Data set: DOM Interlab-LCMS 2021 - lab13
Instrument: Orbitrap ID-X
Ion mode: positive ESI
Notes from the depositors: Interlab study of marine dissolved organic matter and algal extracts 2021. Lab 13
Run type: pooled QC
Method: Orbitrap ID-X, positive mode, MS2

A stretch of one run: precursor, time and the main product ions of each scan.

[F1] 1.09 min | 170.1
56.0 285
92.1 31
93.1 36
97.1 43
115.1 999
129.1 349
138.1 64
147.1 232
147.1 32
170.3 122

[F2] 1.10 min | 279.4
57.1 28
95.2 12
149.2 274
173.5 22
173.5 16
201.2 12
219.3 418
279.4 999
279.5 21
279.5 21

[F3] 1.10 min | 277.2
114.1 82
146.0 262
164.0 761
174.0 599
182.1 97
192.1 985
236.1 505
254.1 999
259.1 89
277.2 270

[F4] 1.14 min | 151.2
67.1 77
87.1 364
89.1 999
93.2 83
96.1 216
98.6 227
114.1 196
123.2 153
132.1 124
151.3 88

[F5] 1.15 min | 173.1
71.0 101
73.0 265
91.0 170
91.0 200
114.1 428
132.1 999
150.1 124
150.1 192
155.1 129
173.3 557

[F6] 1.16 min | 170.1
72.0 212
73.0 87
90.0 232
91.0 69
108.1 455
109.2 62
126.1 268
131.1 999
131.2 74
149.1 743

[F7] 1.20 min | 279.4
57.1 22
149.2 189
173.5 19
201.2 17
219.3 374
279.4 999

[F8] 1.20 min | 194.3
58.1 160
71.0 415
71.0 130
89.0 270
89.1 85
112.1 999
130.1 276
135.2 588
149.2 69
194.3 604

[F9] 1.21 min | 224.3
57.0 68
73.0 109
91.0 62
93.2 93
114.1 999
132.1 515
142.1 339
155.1 71
160.1 589
224.4 157

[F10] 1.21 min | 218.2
56.0 145
91.0 37
97.1 141
105.1 49
115.1 605
129.1 33
133.1 113
136.1 109
177.1 999
195.2 107

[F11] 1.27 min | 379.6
71.2 44
105.1 54
152.2 48
168.2 21
173.5 61
204.3 35
232.3 699
233.3 100
250.3 999
251.3 152

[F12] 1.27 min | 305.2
146.0 139
164.0 355
174.0 437
192.1 499
236.1 598
241.1 111
254.1 999
265.1 91
277.2 246
282.2 189

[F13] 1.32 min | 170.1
56.0 338
93.1 34
97.1 60
115.1 999
129.1 371
138.1 118
147.1 257
147.1 57
170.3 163
170.3 34

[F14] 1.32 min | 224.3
57.0 93
73.0 59
93.2 104
98.1 109
114.1 999
132.1 183
142.1 622
160.1 260
165.2 63
224.4 173

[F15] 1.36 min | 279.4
57.1 18
95.2 11
149.2 263
172.1 10
173.5 54
201.2 14
219.3 468
279.4 999
279.5 15
279.5 10

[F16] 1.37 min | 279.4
57.1 33
149.2 318
173.5 30
173.5 22
201.2 16
219.3 456
220.3 43
234.2 22
279.4 999
279.5 21

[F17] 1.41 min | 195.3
72.0 67
73.0 189
89.1 194
91.0 119
110.2 112
113.1 86
114.1 375
132.1 269
138.2 719
195.3 999

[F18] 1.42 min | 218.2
56.0 161
91.0 35
97.1 157
105.1 61
115.1 579
133.1 96
136.1 95
149.1 35
177.1 999
195.2 100

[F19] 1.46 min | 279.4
57.1 20
149.2 241
173.5 29
201.2 19
216.1 9
219.3 413
234.2 14
279.4 999
279.5 10
279.5 13

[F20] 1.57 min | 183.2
62.0 120
85.0 999
103.1 291
107.2 131
117.1 536
118.1 703
121.1 201
121.1 163
144.1 174
173.5 138

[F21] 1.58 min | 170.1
72.0 265
72.1 57
73.0 110
90.0 276
91.0 58
108.1 546
109.2 44
126.1 345
131.1 999
149.1 579

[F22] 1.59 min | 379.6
71.2 58
105.1 45
152.2 39
173.5 26
173.5 23
204.3 42
232.3 742
233.3 120
250.3 999
251.3 169

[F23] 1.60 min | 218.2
56.0 136
97.1 151
105.1 60
115.1 578
129.1 42
133.1 98
136.1 114
177.1 999
195.2 107
218.3 50

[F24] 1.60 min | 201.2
73.0 44
114.1 140
116.1 140
132.1 999
134.1 74
150.1 617
156.1 64
160.1 188
173.2 78
178.2 242

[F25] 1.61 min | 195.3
73.0 125
89.1 999
91.0 74
107.2 51
114.1 267
132.1 167
133.2 266
138.2 195
195.3 279
195.3 129

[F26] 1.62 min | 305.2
146.0 111
164.0 415
173.5 108
174.0 454
192.1 646
236.1 569
241.1 136
254.1 999
264.5 114
277.2 218

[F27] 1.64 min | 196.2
73.0 392
89.1 30
90.2 31
91.0 249
109.1 27
114.1 999
132.1 221
155.1 29

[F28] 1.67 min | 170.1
56.0 306
92.1 34
93.1 34
97.1 51
115.1 999
129.1 351
138.1 82
147.1 232
147.1 68
170.3 132

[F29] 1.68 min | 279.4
57.1 32
149.2 209
173.5 14
201.2 98
216.1 9
219.3 376
220.3 11
279.4 999

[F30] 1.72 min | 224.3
57.0 70
73.0 104
93.2 165
114.1 999
121.2 74
132.1 562
142.1 359
160.1 624
165.2 123
224.4 269

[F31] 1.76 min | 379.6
71.2 75
105.1 62
152.2 41
173.5 53
204.3 42
232.3 22
232.3 811
233.3 118
250.3 999
251.3 153

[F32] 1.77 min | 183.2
57.0 112
73.0 228
91.0 123
114.1 999
119.1 191
132.1 603
142.1 129
142.1 50
155.1 65
160.1 201

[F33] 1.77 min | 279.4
57.1 26
81.2 10
149.2 219
173.5 20
201.2 74
216.1 15
219.3 320
279.4 999
279.5 11
279.5 18

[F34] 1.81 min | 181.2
58.0 139
93.2 38
112.1 135
117.1 999
130.1 84
140.1 329
158.1 32
173.5 90
181.3 29
181.3 35

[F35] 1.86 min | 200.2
56.0 501
73.0 111
91.0 102
97.1 265
108.1 89
115.1 999
129.1 71
136.1 402
154.1 88
159.1 291

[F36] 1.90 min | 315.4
58.2 49
97.8 48
105.1 236
114.3 39
119.3 43
121.2 46
149.2 999
173.5 71
173.5 139
193.0 38

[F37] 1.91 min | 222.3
58.1 464
91.1 274
112.1 999
119.2 491
130.1 484
135.2 284
140.1 225
158.1 504
178.3 321
222.3 865

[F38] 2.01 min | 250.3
105.1 410
124.1 243
173.5 272
177.2 84
186.2 266
204.1 243
204.3 467
227.2 244
232.3 999
250.3 388

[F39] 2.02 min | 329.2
99.1 362
191.1 99
209.1 564
219.1 57
227.1 204
237.1 275
247.1 202
255.1 83
265.1 999
283.2 149

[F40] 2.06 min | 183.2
57.0 140
73.0 211
91.0 124
114.1 999
119.1 184
132.1 567
142.1 100
142.1 44
155.1 81
160.1 211

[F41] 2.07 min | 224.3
57.0 68
73.0 121
93.2 232
114.1 999
121.2 81
132.1 527
142.1 317
160.1 515
165.2 139
224.4 327

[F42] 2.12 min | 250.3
105.1 317
124.1 166
173.5 97
186.2 171
204.1 253
204.3 393
222.3 106
227.2 340
232.3 999
250.3 390

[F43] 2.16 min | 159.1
57.0 178
60.1 88
71.0 53
73.0 335
91.0 236
114.1 700
116.1 95
132.1 999
150.1 505
155.1 68

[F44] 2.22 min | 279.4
57.1 34
149.2 297
172.1 13
173.5 13
201.2 80
216.1 26
219.3 362
220.3 33
279.4 999
279.5 13

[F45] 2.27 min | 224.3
73.0 115
79.1 75
93.2 249
114.1 999
121.2 106
132.1 542
142.1 365
160.1 636
165.2 148
224.4 429

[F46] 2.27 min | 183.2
84.1 104
85.0 999
99.1 138
100.1 110
103.1 223
117.1 243
118.1 442
121.1 171
126.1 92
144.1 132

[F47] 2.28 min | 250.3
105.1 376
124.1 212
173.5 302
186.2 207
203.3 140
204.1 232
204.3 424
227.2 261
232.3 999
250.3 358

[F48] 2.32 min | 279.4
57.1 18
149.2 218
173.5 17
201.2 19
219.3 401
220.3 11
234.2 20
279.4 999
279.5 13
279.5 15

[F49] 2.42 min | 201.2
73.0 115
114.1 220
115.1 105
116.1 189
132.1 999
133.1 98
150.1 696
156.1 129
160.1 288
178.2 255

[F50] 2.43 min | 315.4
100.6 47
105.1 181
149.2 999
157.7 41
168.6 41
173.5 159
188.9 39
243.9 40
252.1 44
275.3 38

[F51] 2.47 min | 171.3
55.1 248
72.0 62
72.1 811
83.2 206
89.2 654
108.1 70
126.1 112
131.1 75
149.1 255
171.3 999

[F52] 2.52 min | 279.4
57.1 19
149.2 226
172.1 12
173.5 43
201.2 17
219.3 409
279.4 999
279.5 14
279.5 11

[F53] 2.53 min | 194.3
58.1 167
71.0 204
89.0 145
107.2 122
112.1 495
112.1 130
130.1 275
135.2 779
149.2 156
194.3 999

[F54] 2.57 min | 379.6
71.2 73
105.1 60
173.5 20
173.5 23
204.3 49
232.3 26
232.3 852
233.3 129
250.3 999
251.3 127

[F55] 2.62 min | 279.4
57.1 27
149.2 216
173.5 16
173.5 15
201.2 20
219.3 413
234.2 14
279.4 999
279.5 14
279.5 14

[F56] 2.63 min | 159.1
56.0 999
72.0 121
73.0 276
91.0 240
115.1 576
118.1 134
126.1 131
136.1 173
138.1 96
154.1 169

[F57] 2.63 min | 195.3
73.0 108
89.1 217
91.0 68
110.1 53
110.2 92
114.1 252
132.1 60
133.2 55
138.2 628
195.3 999

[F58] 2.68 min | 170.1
56.0 288
93.1 39
97.1 61
115.1 999
129.1 379
138.1 74
147.1 247
147.1 46
170.3 150
170.3 33

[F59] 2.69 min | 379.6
71.2 58
105.1 57
152.2 21
173.5 46
204.3 50
232.3 794
233.3 106
250.3 999
251.3 146

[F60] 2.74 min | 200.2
56.0 535
73.0 81
91.0 87
97.1 299
108.1 83
115.1 999
129.1 81
136.1 400
154.1 91
159.1 308

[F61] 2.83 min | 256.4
89.1 999
133.2 584
151.2 63
156.2 41
173.5 135
175.3 87
177.3 102
209.3 62
239.4 735
256.5 300

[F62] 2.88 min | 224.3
73.0 117
79.1 106
93.2 355
114.1 999
121.2 139
132.1 561
142.1 312
160.1 570
165.2 224
224.4 514

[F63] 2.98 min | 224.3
73.0 122
79.1 114
93.2 388
114.1 999
121.2 151
132.1 575
142.1 337
160.1 581
165.2 259
224.4 567

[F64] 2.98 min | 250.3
105.1 263
124.1 143
168.1 116
186.1 207
204.1 100
204.3 335
209.2 215
227.2 89
232.3 999
250.3 297

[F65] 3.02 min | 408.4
67.1 64
108.2 142
156.2 163
162.9 71
173.5 205
225.3 66
235.3 180
253.3 999
254.3 120
408.4 248

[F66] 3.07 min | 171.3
55.1 243
57.1 52
72.1 779
83.2 208
89.2 575
108.1 109
126.1 51
131.1 160
149.1 136
171.3 999

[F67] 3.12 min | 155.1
55.1 116
73.0 886
73.1 340
91.0 865
109.1 209
114.1 999
114.2 232
132.1 709
155.2 72
155.3 568

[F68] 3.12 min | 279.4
57.1 17
149.2 201
172.1 15
173.5 24
201.2 92
216.1 14
219.3 348
220.3 12
279.4 999
279.5 16

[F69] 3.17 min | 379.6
71.2 71
105.1 50
152.2 31
173.5 81
204.3 30
232.3 25
232.3 732
233.3 117
250.3 999
251.3 156

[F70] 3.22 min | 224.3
73.0 104
79.1 146
93.2 445
114.1 999
121.2 187
132.1 552
142.1 386
160.1 579
165.2 287
224.4 743

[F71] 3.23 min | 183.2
85.0 999
103.1 274
117.1 275
118.1 451
121.1 100
121.1 107
144.1 100
149.2 103
173.5 134
173.5 98

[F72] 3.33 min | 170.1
56.0 271
93.1 51
97.1 53
115.1 999
129.1 309
138.1 100
147.1 261
147.1 90
170.3 148
170.3 36

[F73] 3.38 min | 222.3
58.1 452
91.1 274
112.1 497
119.2 400
135.2 381
140.1 282
158.1 136
163.2 221
178.3 324
222.3 999

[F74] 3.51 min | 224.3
58.1 115
79.1 154
93.2 465
114.1 999
121.2 175
132.1 576
142.1 378
160.1 616
165.2 326
224.4 817

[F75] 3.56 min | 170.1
56.0 327
93.1 33
97.1 53
115.1 999
124.1 53
129.1 356
138.1 104
147.1 233
147.1 82
170.3 143

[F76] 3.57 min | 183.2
85.0 999
103.1 290
117.1 294
118.1 363
121.1 131
121.1 115
126.1 153
139.2 127
144.1 121
173.5 178

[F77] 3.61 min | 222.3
58.1 478
91.1 277
112.1 372
119.2 482
130.1 195
135.2 347
158.1 232
163.2 201
178.3 405
222.3 999

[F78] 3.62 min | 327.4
95.1 166
99.1 644
152.2 98
153.2 137
173.5 85
175.2 118
233.3 223
251.3 92
327.4 999
327.6 76

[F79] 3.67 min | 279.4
57.1 21
149.2 206
172.1 15
173.5 13
173.5 13
201.2 19
219.3 376
220.3 10
234.2 13
279.4 999

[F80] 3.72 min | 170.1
56.0 310
97.1 63
115.1 999
129.1 358
138.1 85
147.1 227
147.1 77
170.1 42
170.2 49
170.3 132

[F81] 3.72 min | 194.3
58.1 229
71.0 125
71.0 94
89.0 119
107.2 92
112.1 300
112.1 96
135.2 999
149.2 127
194.3 992

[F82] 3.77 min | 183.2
57.0 132
73.0 268
91.0 138
114.1 999
119.1 410
132.1 591
142.1 155
142.1 110
160.1 240
183.4 77

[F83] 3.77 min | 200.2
56.0 486
73.0 76
91.0 96
97.1 247
108.1 94
115.1 999
129.1 58
136.1 392
154.1 60
159.1 304

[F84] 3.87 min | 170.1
67.1 36
72.0 170
73.0 50
90.0 148
108.1 270
109.2 55
126.1 420
131.1 316
131.2 43
149.1 999

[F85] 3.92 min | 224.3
58.1 153
79.1 189
93.2 577
114.1 999
121.2 254
132.1 579
142.1 383
160.1 631
165.2 410
224.4 999

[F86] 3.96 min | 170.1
56.0 325
97.1 60
115.1 999
129.1 327
138.1 108
147.1 212
147.1 44
170.1 38
170.2 33
170.3 93

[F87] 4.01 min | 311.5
133.1 121
135.2 733
161.3 999
173.5 164
177.2 107
209.3 424
237.3 350
270.5 185
311.5 754
311.5 122

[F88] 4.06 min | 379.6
71.2 76
105.1 46
173.5 108
204.3 35
232.3 21
232.3 796
233.3 110
250.3 999
251.3 139

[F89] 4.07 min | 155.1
55.1 167
67.1 77
73.0 939
73.1 597
91.0 677
109.1 204
114.1 916
114.2 315
132.1 533
155.3 999

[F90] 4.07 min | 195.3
89.1 286
110.1 101
110.2 102
113.1 59
114.1 212
132.1 42
133.2 51
138.2 685
195.3 999
195.3 58

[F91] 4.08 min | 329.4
74.2 999
99.1 217
156.2 32
173.5 148
186.4 22
227.1 45
256.3 44
283.2 46
300.7 23
329.5 73

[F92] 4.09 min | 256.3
65.1 46
92.1 749
101.1 81
103.1 81
108.2 801
110.2 160
120.2 39
156.2 999
157.2 77
158.2 938

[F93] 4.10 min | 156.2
65.1 592
80.1 108
92.1 999
108.2 744
110.2 397
120.2 61
156.2 55
156.2 25

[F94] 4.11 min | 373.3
92.1 254
108.2 263
156.2 979
164.2 999
173.5 117
173.5 175
247.2 247
309.3 367
345.3 233
373.3 388

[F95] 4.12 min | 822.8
249.2 97
313.3 205
330.3 48
405.4 69
411.3 221
412.4 67
565.5 79
566.5 48
567.5 999
568.5 323

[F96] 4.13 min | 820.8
140.2 86
173.5 148
328.3 75
409.3 76
421.4 88
449.4 238
450.4 79
467.4 218
565.5 999
566.5 386

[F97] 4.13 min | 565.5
140.2 288
173.5 235
247.2 181
264.3 185
328.3 263
403.4 250
409.3 187
449.4 666
467.4 215
565.5 999

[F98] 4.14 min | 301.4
89.1 751
90.2 404
108.2 162
133.2 305
134.2 225
146.8 111
156.2 831
178.3 134
256.3 999
284.5 732

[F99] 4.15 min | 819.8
140.2 89
164.2 96
386.4 61
421.4 108
449.4 211
467.4 157
564.5 66
565.5 999
582.5 159
583.5 79

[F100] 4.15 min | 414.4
92.1 138
108.2 190
156.2 944
164.2 999
247.2 389
263.2 206
309.3 456
345.3 380
355.3 323
373.3 978
